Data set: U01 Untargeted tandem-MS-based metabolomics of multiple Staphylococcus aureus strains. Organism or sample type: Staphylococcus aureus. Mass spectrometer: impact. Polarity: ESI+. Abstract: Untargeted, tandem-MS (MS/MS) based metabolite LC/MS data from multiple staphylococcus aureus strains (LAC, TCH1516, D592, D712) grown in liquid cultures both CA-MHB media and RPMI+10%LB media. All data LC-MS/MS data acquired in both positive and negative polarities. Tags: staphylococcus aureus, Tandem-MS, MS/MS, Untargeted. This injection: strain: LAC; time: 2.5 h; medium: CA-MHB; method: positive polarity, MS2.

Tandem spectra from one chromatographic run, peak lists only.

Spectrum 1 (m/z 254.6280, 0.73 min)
> 98.056/8
> 110.068/100
> 111.070/9
> 122.059/4
> 125.071/10
> 130.049/5
> 130.069/4
> 147.059/4
> 156.062/4
> 158.044/4
> 165.136/4
> 167.114/11
> 169.057/6
> 181.107/6
> 195.112/29
> 196.114/15
> 197.096/4
> 208.090/4
> 209.101/5
> 211.147/6
> 227.113/10
> 234.122/4

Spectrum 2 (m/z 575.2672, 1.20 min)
> 129.064/8
> 133.059/39
> 171.076/8
> 197.126/14
> 198.085/10
> 215.138/20
> 216.097/15
> 225.121/8
> 226.082/7
> 227.065/7
> 227.101/13
> 241.081/8
> 243.132/11
> 244.091/100
> 245.095/10
> 328.114/8
> 345.140/8
> 356.107/14
> 373.134/46
> 374.139/8
> 428.213/8
> 486.219/9

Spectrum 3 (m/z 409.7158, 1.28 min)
> 84.077/14
> 102.053/31
> 110.069/13
> 129.102/100
> 138.090/12
> 146.056/13
> 157.097/13
> 188.066/29
> 195.114/30
> 201.121/17
> 222.121/14
> 238.152/15
> 240.135/59
> 241.091/13
> 244.093/16
> 256.163/17
> 258.138/14
> 308.197/12
> 309.157/20
> 321.191/41
> 323.170/15
> 339.201/34

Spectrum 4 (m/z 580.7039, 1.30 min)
> 84.042/7
> 86.096/8
> 130.048/27
> 147.074/17
> 156.100/9
> 157.095/7
> 185.052/13
> 201.122/100
> 202.122/12
> 227.067/8
> 228.099/5
> 229.120/20
> 240.130/5
> 244.091/6
> 245.074/10
> 254.115/7
> 256.093/6
> 262.100/22
> 264.099/7
> 282.105/6
> 343.125/6
> 573.216/5

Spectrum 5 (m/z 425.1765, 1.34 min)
> 102.052/14
> 129.104/25
> 130.047/29
> 134.043/43
> 140.070/24
> 147.075/36
> 157.132/15
> 168.065/19
> 181.054/18
> 185.089/29
> 199.070/35
> 203.102/80
> 217.081/75
> 217.115/21
> 227.067/53
> 231.098/32
> 244.091/19
> 244.127/77
> 245.077/100
> 314.172/27
> 328.114/21
> 356.109/21

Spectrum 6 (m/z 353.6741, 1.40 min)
> 84.078/7
> 86.094/17
> 104.051/30
> 127.085/100
> 128.087/7
> 129.100/27
> 130.084/70
> 141.100/7
> 147.111/61
> 155.080/9
> 175.089/22
> 181.059/34
> 188.072/35
> 199.070/32
> 201.120/40
> 217.080/36
> 227.065/27
> 233.095/39
> 245.075/30
> 260.195/35
> 261.088/17
> 261.201/9

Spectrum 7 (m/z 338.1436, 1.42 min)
> 84.042/30
> 102.053/47
> 110.068/9
> 130.048/56
> 139.045/11
> 148.058/33
> 155.079/10
> 157.096/17
> 173.091/10
> 181.059/87
> 182.045/11
> 185.091/10
> 187.105/26
> 199.070/95
> 200.074/10
> 217.080/80
> 227.065/68
> 228.067/8
> 245.075/100
> 246.078/11
> 280.128/8
> 298.136/12

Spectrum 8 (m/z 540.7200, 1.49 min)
> 86.093/5
> 102.052/8
> 130.049/27
> 147.075/18
> 156.101/9
> 171.073/9
> 181.058/5
> 185.054/12
> 189.086/8
> 199.071/12
> 201.122/100
> 202.125/15
> 217.081/11
> 227.063/8
> 229.117/13
> 231.095/5
> 245.076/13
> 256.092/9
> 262.103/12
> 286.105/5
> 286.138/7
> 300.119/5

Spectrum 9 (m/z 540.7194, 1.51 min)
> 84.042/6
> 102.053/8
> 130.048/15
> 141.099/5
> 147.075/14
> 156.100/11
> 171.074/5
> 181.059/6
> 185.053/12
> 199.070/11
> 201.122/100
> 202.126/6
> 217.080/10
> 227.065/9
> 229.116/13
> 231.096/5
> 245.075/12
> 256.091/14
> 262.103/16
> 282.107/6
> 286.103/6
> 286.138/5

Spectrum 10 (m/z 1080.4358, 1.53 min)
> 262.099/9
> 332.144/6
> 373.164/5
> 433.151/8
> 492.192/9
> 502.210/6
> 579.225/20
> 589.248/8
> 654.270/6
> 672.281/7
> 690.290/5
> 706.258/8
> 708.269/6
> 795.307/5
> 801.324/10
> 819.335/15
> 852.313/13
> 853.332/6
> 934.363/13
> 935.370/5
> 1062.428/7
> 1080.436/100

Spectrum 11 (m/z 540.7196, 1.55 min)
> 130.047/7
> 141.102/7
> 145.059/7
> 147.074/20
> 171.075/6
> 183.112/6
> 185.051/18
> 189.083/13
> 199.069/8
> 201.123/100
> 202.124/10
> 217.081/7
> 227.067/12
> 228.096/9
> 229.118/18
> 245.076/16
> 256.088/12
> 262.103/18
> 286.141/6
> 313.146/6
> 331.160/12
> 332.145/7

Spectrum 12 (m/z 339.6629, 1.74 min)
> 110.071/6
> 130.047/9
> 147.077/5
> 165.074/8
> 174.063/4
> 189.076/12
> 190.059/25
> 193.071/9
> 199.067/4
> 217.071/19
> 218.056/6
> 227.103/4
> 235.082/100
> 236.084/8
> 244.125/5
> 245.078/4
> 287.075/5
> 294.120/14
> 304.103/45
> 305.104/8
> 322.111/18
> 323.115/5

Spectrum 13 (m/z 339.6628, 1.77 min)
> 110.069/7
> 130.048/8
> 147.076/4
> 165.079/4
> 180.075/5
> 189.077/10
> 190.058/22
> 193.071/6
> 199.072/8
> 217.071/16
> 218.054/5
> 227.064/4
> 227.099/4
> 235.082/100
> 236.085/13
> 244.129/4
> 259.080/7
> 277.094/4
> 294.121/6
> 304.103/25
> 305.102/9
> 322.111/20

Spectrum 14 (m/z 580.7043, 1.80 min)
> 102.052/9
> 127.046/7
> 130.047/35
> 147.075/27
> 156.097/10
> 171.072/10
> 183.108/7
> 185.054/21
> 199.072/10
> 201.122/100
> 228.097/23
> 229.115/9
> 244.089/9
> 245.077/20
> 256.090/21
> 262.104/24
> 343.124/15
> 355.160/8
> 408.150/10
> 426.164/10
> 484.205/16
> 555.204/8

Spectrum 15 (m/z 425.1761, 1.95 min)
> 84.043/21
> 101.068/8
> 102.052/17
> 134.042/33
> 140.069/16
> 168.064/14
> 182.046/9
> 185.053/7
> 185.092/16
> 199.070/20
> 203.102/100
> 204.106/14
> 213.086/11
> 217.080/17
> 227.067/24
> 231.096/61
> 244.089/13
> 245.075/55
> 251.136/17
> 328.115/11
> 346.124/65
> 347.128/12

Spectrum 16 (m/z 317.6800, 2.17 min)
> 84.043/12
> 84.078/12
> 91.053/12
> 119.046/23
> 128.104/7
> 129.100/82
> 130.048/21
> 130.101/7
> 136.073/100
> 137.078/11
> 142.084/7
> 147.040/8
> 147.075/24
> 173.126/27
> 183.145/7
> 210.160/16
> 227.100/40
> 244.127/41
> 245.131/7
> 247.142/16
> 256.165/19
> 292.165/13

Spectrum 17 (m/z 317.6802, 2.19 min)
> 84.042/7
> 84.078/14
> 91.052/23
> 119.046/34
> 129.101/83
> 130.048/26
> 130.103/8
> 136.074/100
> 147.042/11
> 147.075/31
> 148.058/7
> 173.125/14
> 210.159/26
> 227.104/31
> 228.104/7
> 244.129/32
> 245.130/7
> 247.141/14
> 254.148/9
> 256.165/21
> 275.138/8
> 292.165/10

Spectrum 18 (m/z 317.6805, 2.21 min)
> 84.042/9
> 84.079/18
> 91.050/14
> 102.053/9
> 119.048/26
> 129.100/78
> 130.048/24
> 136.073/100
> 137.076/11
> 142.084/13
> 147.044/11
> 147.074/29
> 173.124/13
> 210.160/19
> 226.154/7
> 227.102/35
> 228.174/6
> 244.128/33
> 245.130/8
> 247.143/19
> 256.164/12
> 292.164/17

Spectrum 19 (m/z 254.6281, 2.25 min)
> 83.056/5
> 84.041/8
> 86.095/4
> 87.100/2
> 93.041/8
> 110.043/3
> 110.069/100
> 111.074/8
> 122.069/3
> 136.074/2
> 140.927/3
> 143.115/4
> 156.073/3
> 174.092/2
> 181.106/3
> 182.110/3
> 209.101/10
> 227.112/10
> 228.115/3
> 234.118/6
> 247.152/2

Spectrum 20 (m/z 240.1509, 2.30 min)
> 83.057/10
> 93.041/12
> 95.058/16
> 96.066/4
> 110.069/100
> 111.064/7
> 121.039/4
> 139.047/4
> 140.051/3
> 148.053/4
> 149.999/4
> 156.074/10
> 161.108/6
> 166.060/15
> 178.131/27
> 179.132/4
> 180.139/3
> 190.133/8
> 223.155/6
> 224.155/3
> 234.125/12
> 235.119/20

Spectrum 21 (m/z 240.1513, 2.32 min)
> 83.060/4
> 86.095/6
> 93.041/5
> 95.056/10
> 109.935/2
> 110.069/100
> 111.071/7
> 120.054/3
> 129.098/2
> 138.076/4
> 156.071/2
> 162.095/3
> 165.080/3
> 166.060/9
> 178.131/25
> 190.131/8
> 197.129/4
> 211.151/2
> 216.120/3
> 223.156/3
> 234.122/11
> 235.116/10

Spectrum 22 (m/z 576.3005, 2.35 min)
> 110.069/19
> 155.090/14
> 183.148/7
> 217.117/85
> 218.120/10
> 226.117/7
> 229.154/24
> 235.117/35
> 249.095/11
> 259.133/14
> 266.123/41
> 267.129/8
> 314.170/100
> 315.170/19
> 363.176/37
> 391.172/8
> 405.721/9
> 419.717/9
> 420.219/8
> 428.212/13
> 500.235/14
> 573.313/13

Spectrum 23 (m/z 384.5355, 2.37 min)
> 84.043/8
> 101.068/12
> 110.069/100
> 155.091/47
> 166.059/7
> 183.147/13
> 199.107/8
> 207.122/22
> 217.116/19
> 219.105/8
> 221.102/8
> 235.118/31
> 237.124/15
> 249.097/26
> 259.133/32
> 266.124/71
> 267.126/9
> 300.143/8
> 315.152/12
> 328.141/8
> 345.165/9
> 363.176/29

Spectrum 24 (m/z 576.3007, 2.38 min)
> 110.069/17
> 155.090/16
> 183.148/7
> 207.123/6
> 217.117/84
> 218.120/8
> 229.153/10
> 235.118/34
> 249.097/13
> 259.133/13
> 266.123/40
> 267.128/6
> 314.169/100
> 315.168/17
> 363.176/39
> 391.171/7
> 405.721/8
> 419.718/12
> 420.219/6
> 428.213/7
> 500.236/14
> 573.314/12

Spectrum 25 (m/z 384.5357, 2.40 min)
> 84.042/9
> 101.069/15
> 110.069/100
> 155.091/50
> 166.059/10
> 181.095/8
> 183.147/13
> 199.106/7
> 207.123/21
> 208.106/8
> 209.091/7
> 217.116/18
> 235.118/32
> 237.124/14
> 249.097/26
> 259.134/31
> 266.123/67
> 267.126/9
> 300.145/7
> 315.151/13
> 345.166/10
> 363.176/28

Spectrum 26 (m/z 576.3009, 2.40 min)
> 110.069/14
> 155.091/14
> 183.147/7
> 217.117/77
> 218.120/7
> 229.153/7
> 235.117/29
> 249.096/10
> 259.133/12
> 266.123/33
> 267.127/5
> 314.169/100
> 315.169/16
> 363.177/35
> 364.179/6
> 391.171/6
> 405.720/6
> 419.718/10
> 420.220/6
> 428.212/7
> 500.235/13
> 573.315/11

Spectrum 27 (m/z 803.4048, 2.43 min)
> 110.071/4
> 183.149/4
> 215.138/17
> 217.118/27
> 235.117/5
> 266.124/16
> 314.170/100
> 315.168/15
> 363.178/13
> 405.720/6
> 419.719/19
> 420.220/9
> 468.244/7
> 468.747/4
> 477.196/4
> 573.313/10
> 576.300/82
> 576.801/52
> 577.303/15
> 577.808/5
> 628.298/12
> 629.297/4

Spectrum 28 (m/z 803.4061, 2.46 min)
> 110.070/4
> 155.092/4
> 201.120/4
> 215.138/24
> 217.117/17
> 229.116/5
> 235.118/6
> 266.124/12
> 314.170/100
> 315.172/15
> 363.172/11
> 405.723/5
> 419.719/17
> 420.220/6
> 455.222/4
> 468.248/6
> 477.195/5
> 573.313/10
> 576.302/69
> 576.802/43
> 577.305/13
> 628.296/11

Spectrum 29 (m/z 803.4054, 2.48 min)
> 201.118/4
> 215.138/20
> 217.116/25
> 235.118/9
> 266.124/13
> 314.170/100
> 315.172/18
> 363.177/16
> 405.718/5
> 419.718/19
> 420.217/8
> 468.244/12
> 468.746/4
> 500.237/4
> 573.314/9
> 574.312/3
> 576.301/78
> 576.802/53
> 577.303/21
> 577.802/5
> 628.292/10
> 629.299/4

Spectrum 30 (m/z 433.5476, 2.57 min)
> 101.069/31
> 110.069/78
> 183.148/30
> 207.123/37
> 217.116/95
> 221.103/94
> 235.118/38
> 266.122/41
> 278.140/43
> 285.100/92
> 296.158/29
> 310.141/70
> 332.653/68
> 333.151/24
> 349.160/43
> 356.167/25
> 363.176/45
> 374.168/26
> 388.168/100
> 388.668/42
> 391.174/28
> 413.160/75

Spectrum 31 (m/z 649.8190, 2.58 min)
> 199.106/7
> 215.137/6
> 217.116/61
> 218.118/8
> 221.102/7
> 235.118/11
> 285.101/20
> 302.149/6
> 304.148/8
> 314.169/100
> 315.172/17
> 332.650/7
> 349.158/7
> 363.177/14
> 388.167/26
> 388.669/11
> 413.160/18
> 436.696/7
> 493.234/13
> 573.310/8
> 647.271/7
> 649.817/13

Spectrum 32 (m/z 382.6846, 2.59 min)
> 102.053/12
> 110.069/29
> 120.078/15
> 129.100/15
> 130.085/18
> 147.111/31
> 155.090/14
> 167.079/43
> 178.048/29
> 181.095/12
> 185.090/15
> 195.075/50
> 196.059/34
> 213.086/17
> 217.131/40
> 226.155/16
> 244.164/100
> 245.127/10
> 245.168/13
> 259.133/11
> 264.134/21
> 266.124/23

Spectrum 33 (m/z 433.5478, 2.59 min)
> 101.069/26
> 110.069/65
> 183.147/27
> 199.107/26
> 207.122/32
> 217.117/65
> 221.101/83
> 235.117/43
> 266.124/37
> 278.140/35
> 285.100/70
> 310.141/52
> 314.169/25
> 324.139/31
> 332.652/54
> 349.160/50
> 363.175/34
> 374.169/27
> 388.167/100
> 388.669/43
> 391.171/27
> 413.160/68

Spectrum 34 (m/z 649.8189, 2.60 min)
> 129.101/7
> 217.117/56
> 221.100/6
> 235.118/11
> 285.100/16
> 302.151/11
> 314.169/100
> 315.173/19
> 349.160/10
> 356.170/6
> 363.179/11
> 388.167/25
> 388.667/9
> 391.172/6
> 413.159/12
> 436.695/6
> 459.244/6
> 493.235/8
> 573.315/10
> 647.272/6
> 648.313/7
> 649.818/11

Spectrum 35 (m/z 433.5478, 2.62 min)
> 110.069/95
> 155.090/28
> 199.104/24
> 204.077/28
> 207.121/26
> 217.118/83
> 221.101/97
> 235.116/36
> 266.124/41
> 278.143/31
> 285.100/79
> 310.141/66
> 324.139/28
> 332.651/32
> 333.155/23
> 349.159/44
> 363.176/35
> 374.167/23
> 388.168/100
> 388.669/40
> 391.171/26
> 413.158/72

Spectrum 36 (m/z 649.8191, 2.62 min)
> 171.111/18
> 181.095/15
> 187.141/8
> 199.106/27
> 217.116/60
> 235.118/13
> 261.143/13
> 285.101/12
> 294.182/15
> 302.147/8
> 314.169/100
> 315.174/13
> 363.176/11
> 369.175/9
> 388.170/20
> 413.162/14
> 459.245/42
> 460.245/13
> 493.237/11
> 573.314/10
> 647.277/9
> 649.819/11

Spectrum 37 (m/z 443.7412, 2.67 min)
> 86.095/6
> 110.069/17
> 155.089/10
> 162.100/6
> 166.058/17
> 181.094/8
> 207.121/13
> 209.092/7
> 217.117/67
> 235.117/100
> 236.118/9
> 249.097/6
> 266.123/14
> 273.163/9
> 276.107/13
> 294.115/11
> 314.169/36
> 322.176/7
> 339.200/9
> 363.175/43
> 364.179/12
> 391.171/18

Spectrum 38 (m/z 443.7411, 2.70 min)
> 84.042/10
> 86.094/20
> 102.053/13
> 110.072/12
> 166.058/20
> 167.079/28
> 195.076/36
> 197.123/13
> 201.124/9
> 203.137/25
> 207.120/14
> 209.091/8
> 213.085/29
> 217.117/63
> 235.116/100
> 236.117/9
> 241.081/31
> 266.124/18
> 294.118/9
> 314.173/23
> 363.175/43
> 391.170/14

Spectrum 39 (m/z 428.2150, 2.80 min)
> 110.071/49
> 155.091/24
> 166.059/25
> 183.148/25
> 199.106/17
> 207.123/23
> 217.116/58
> 235.117/39
> 241.110/18
> 252.081/25
> 266.125/44
> 269.104/100
> 296.158/17
> 302.144/36
> 314.167/16
> 324.654/34
> 363.179/45
> 366.168/18
> 380.169/72
> 380.671/27
> 391.170/19
> 397.164/70

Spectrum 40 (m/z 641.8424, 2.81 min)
> 110.070/7
> 166.060/7
> 183.147/6
> 217.117/70
> 218.120/9
> 235.118/18
> 252.078/6
> 266.124/11
> 269.106/29
> 314.169/100
> 315.172/18
> 363.176/21
> 380.170/19
> 380.671/8
> 391.169/7
> 397.165/25
> 398.164/5
> 428.698/5
> 471.236/5
> 485.237/8
> 573.311/9
> 631.279/8

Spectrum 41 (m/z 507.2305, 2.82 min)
> 104.051/40
> 132.100/18
> 140.066/8
> 169.132/11
> 170.062/20
> 188.072/63
> 197.129/10
> 199.070/11
> 201.122/39
> 212.088/13
> 217.078/15
> 217.116/10
> 227.066/11
> 229.118/8
> 233.094/100
> 234.095/12
> 245.074/18
> 247.127/38
> 261.089/34
> 314.167/9
> 344.178/9
> 376.116/21

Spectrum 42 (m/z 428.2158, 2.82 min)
> 84.043/12
> 101.069/20
> 110.069/100
> 148.085/12
> 155.092/25
> 166.060/29
> 183.149/11
> 196.088/13
> 207.122/23
> 208.110/12
> 217.115/33
> 235.117/28
> 241.110/17
> 252.082/17
> 266.122/31
> 269.105/67
> 302.140/19
> 363.175/23
> 380.156/29
> 380.186/30
> 380.667/11
> 397.160/31

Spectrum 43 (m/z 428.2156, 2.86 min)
> 101.069/21
> 110.069/68
> 155.090/26
> 166.058/40
> 183.147/20
> 197.126/23
> 207.122/26
> 217.117/58
> 235.117/41
> 241.109/18
> 252.078/26
> 259.132/19
> 266.123/51
> 269.106/100
> 294.120/16
> 302.144/30
> 324.653/32
> 363.176/42
> 380.169/50
> 380.671/23
> 391.171/19
> 397.164/73

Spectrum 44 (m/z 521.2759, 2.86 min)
> 102.053/11
> 129.100/47
> 148.058/8
> 171.112/9
> 197.125/17
> 199.106/9
> 201.121/43
> 217.116/15
> 225.121/8
> 227.106/6
> 229.117/27
> 231.096/11
> 241.082/17
> 242.187/7
> 245.112/100
> 246.115/10
> 259.091/29
> 327.201/7
> 346.160/9
> 358.161/11
> 394.157/17
> 443.212/14

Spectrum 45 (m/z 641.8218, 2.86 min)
> 166.059/6
> 215.137/9
> 217.116/68
> 218.120/7
> 235.118/21
> 241.107/8
> 259.092/6
> 266.121/12
> 269.105/26
> 314.169/100
> 315.171/17
> 363.175/18
> 380.171/11
> 380.668/7
> 391.171/6
> 397.165/21
> 398.169/6
> 485.237/9
> 533.765/6
> 573.309/7
> 631.276/9
> 641.818/6

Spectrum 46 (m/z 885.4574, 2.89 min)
> 155.080/3
> 215.137/100
> 216.141/10
> 268.164/4
> 272.159/24
> 273.164/3
> 339.238/5
> 367.233/3
> 385.243/85
> 386.246/17
> 670.340/2

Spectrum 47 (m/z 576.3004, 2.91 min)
> 110.068/15
> 120.079/16
> 155.091/15
> 175.088/17
> 203.081/12
> 217.118/76
> 226.118/16
> 235.118/36
> 245.125/19
> 247.130/11
> 259.136/11
> 266.123/36
> 314.169/100
> 315.155/16
> 331.161/26
> 363.175/43
> 405.721/12
> 419.717/13
> 428.211/39
> 429.215/11
> 500.235/14
> 573.308/11

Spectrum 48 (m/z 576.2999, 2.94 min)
> 110.069/21
> 120.079/10
> 155.091/21
> 183.147/11
> 215.137/10
> 217.118/88
> 226.116/15
> 235.117/39
> 245.126/14
> 249.098/9
> 259.133/9
> 266.123/38
> 314.170/100
> 315.171/19
> 331.159/20
> 363.176/42
> 364.178/10
> 419.721/17
> 428.212/35
> 429.212/9
> 500.237/12
> 573.312/13

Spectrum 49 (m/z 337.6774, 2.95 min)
> 84.042/3
> 107.048/3
> 130.048/40
> 131.051/4
> 136.074/34
> 137.077/4
> 143.116/52
> 144.118/5
> 147.074/60
> 148.077/5
> 169.095/2
> 169.129/2
> 171.110/6
> 197.127/4
> 198.122/3
> 227.101/28
> 228.104/4
> 233.126/61
> 234.129/10
> 244.127/100
> 245.130/15
> 261.121/17

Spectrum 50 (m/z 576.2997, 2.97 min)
> 110.069/16
> 120.078/13
> 155.091/17
> 183.147/12
> 195.112/10
> 217.083/10
> 217.117/89
> 226.117/17
> 235.117/41
> 245.126/16
> 247.127/9
> 249.096/13
> 259.134/14
> 266.124/40
> 312.152/10
> 314.170/100
> 315.168/19
> 331.161/28
> 363.177/39
> 428.213/41
> 500.231/13
> 573.313/15

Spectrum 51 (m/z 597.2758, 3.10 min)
> 101.066/8
> 110.066/5
> 132.098/4
> 181.096/12
> 183.108/4
> 183.144/11
> 195.075/5
> 199.062/4
> 209.090/9
> 213.084/10
> 217.115/7
> 229.151/100
> 230.152/11
> 235.115/3
> 241.076/15
> 244.129/4
> 258.113/3
> 314.164/6
> 339.200/6
> 351.195/3
> 369.150/10
> 403.168/4

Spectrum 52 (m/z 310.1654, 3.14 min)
> 84.077/10
> 104.051/20
> 120.078/42
> 125.068/4
> 129.100/30
> 130.084/35
> 131.087/5
> 147.110/55
> 153.098/5
> 181.094/6
> 206.100/4
> 209.122/8
> 217.132/49
> 218.134/10
> 226.151/17
> 244.164/100
> 245.124/11
> 245.168/18
> 246.131/4
> 251.120/7
> 300.168/18
> 301.168/4

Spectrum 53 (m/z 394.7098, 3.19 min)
> 84.043/18
> 86.094/26
> 102.053/38
> 112.083/31
> 132.099/26
> 157.105/20
> 183.146/12
> 197.127/38
> 199.107/19
> 215.137/18
> 227.101/24
> 229.153/16
> 241.127/100
> 242.129/19
> 243.131/34
> 258.156/54
> 269.124/53
> 270.125/12
> 286.150/87
> 287.152/13
> 371.239/80
> 372.240/17

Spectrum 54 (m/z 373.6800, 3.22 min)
> 84.042/7
> 84.079/11
> 120.080/9
> 129.099/21
> 130.083/22
> 139.086/7
> 147.112/38
> 167.079/57
> 178.049/26
> 195.074/88
> 196.080/12
> 206.099/7
> 209.129/8
> 217.130/36
> 218.138/6
> 226.153/15
> 233.129/7
> 244.164/100
> 245.129/6
> 245.166/12
> 259.074/11
> 264.133/34

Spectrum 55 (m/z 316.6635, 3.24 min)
> 84.078/18
> 86.094/6
> 104.050/7
> 110.068/5
> 111.089/5
> 120.078/7
> 127.084/46
> 129.100/56
> 130.063/20
> 146.058/20
> 157.095/5
> 159.089/27
> 170.059/8
> 175.089/5
> 188.069/78
> 189.072/15
> 205.095/36
> 208.143/7
> 209.126/11
> 254.148/7
> 302.147/100
> 303.151/21

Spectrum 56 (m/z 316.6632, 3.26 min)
> 84.078/35
> 86.094/10
> 104.049/8
> 110.068/31
> 120.079/9
> 127.083/54
> 129.100/89
> 130.063/37
> 132.077/11
> 144.079/11
> 146.058/23
> 157.129/7
> 159.089/24
> 170.057/17
> 188.068/100
> 189.073/11
> 205.096/31
> 209.126/12
> 226.151/9
> 254.146/10
> 302.148/100
> 303.150/19

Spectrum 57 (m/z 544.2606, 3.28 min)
> 102.053/17
> 136.074/14
> 147.075/10
> 171.075/10
> 173.126/12
> 183.146/25
> 197.091/62
> 198.093/9
> 201.122/11
> 211.142/11
> 217.116/10
> 219.079/11
> 219.131/11
> 233.126/100
> 234.130/11
> 244.126/15
> 261.122/46
> 279.133/23
> 298.138/9
> 300.190/11
> 326.135/25
> 376.185/20

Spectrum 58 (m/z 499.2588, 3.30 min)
> 110.069/28
> 155.091/13
> 181.098/12
> 191.081/32
> 199.106/9
> 209.092/9
> 217.119/99
> 218.123/8
> 266.125/16
> 296.161/10
> 302.165/9
> 314.171/67
> 315.174/11
> 318.156/8
> 346.154/58
> 347.155/11
> 363.179/50
> 364.181/16
> 446.218/31
> 447.222/8
> 474.212/100
> 475.217/23

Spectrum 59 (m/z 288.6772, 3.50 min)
> 93.043/3
> 95.059/4
> 107.059/2
> 110.069/100
> 111.073/6
> 116.069/17
> 138.064/5
> 178.132/58
> 179.135/7
> 181.107/3
> 206.128/6
> 223.154/45
> 224.156/7
> 251.148/14

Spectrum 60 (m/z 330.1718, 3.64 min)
> 103.055/6
> 116.068/9
> 120.078/57
> 130.048/8
> 141.100/33
> 143.115/35
> 148.059/10
> 154.086/7
> 166.058/7
> 169.096/14
> 169.131/10
> 171.111/30
> 172.112/8
> 197.102/7
> 217.132/100
> 218.134/12
> 225.096/25
> 227.099/12
> 245.112/64
> 246.116/9
> 268.166/7
> 288.170/6

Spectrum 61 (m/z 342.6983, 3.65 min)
> 86.094/18
> 102.053/8
> 129.065/3
> 133.058/5
> 170.115/3
> 183.147/4
> 185.163/3
> 197.128/6
> 211.142/4
> 213.085/21
> 214.088/2
> 215.137/100
> 216.140/11
> 230.111/15
> 243.132/76
> 244.135/9

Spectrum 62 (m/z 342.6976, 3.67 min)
> 84.041/2
> 86.093/22
> 102.052/11
> 129.066/2
> 133.057/7
> 140.141/2
> 170.116/5
> 183.146/7
> 185.163/4
> 197.130/7
> 211.145/2
> 213.086/25
> 214.090/3
> 215.138/100
> 216.140/9
> 230.111/10
> 243.132/63
> 244.135/9

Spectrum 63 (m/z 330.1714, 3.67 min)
> 84.049/12
> 116.066/13
> 120.078/55
> 141.101/36
> 143.077/12
> 143.116/51
> 148.053/9
> 169.097/23
> 169.125/13
> 171.110/42
> 185.162/10
> 217.090/24
> 217.131/100
> 218.132/20
> 225.096/18
> 225.120/12
> 227.096/13
> 227.121/12
> 245.058/14
> 245.114/82
> 246.132/13
> 268.174/12
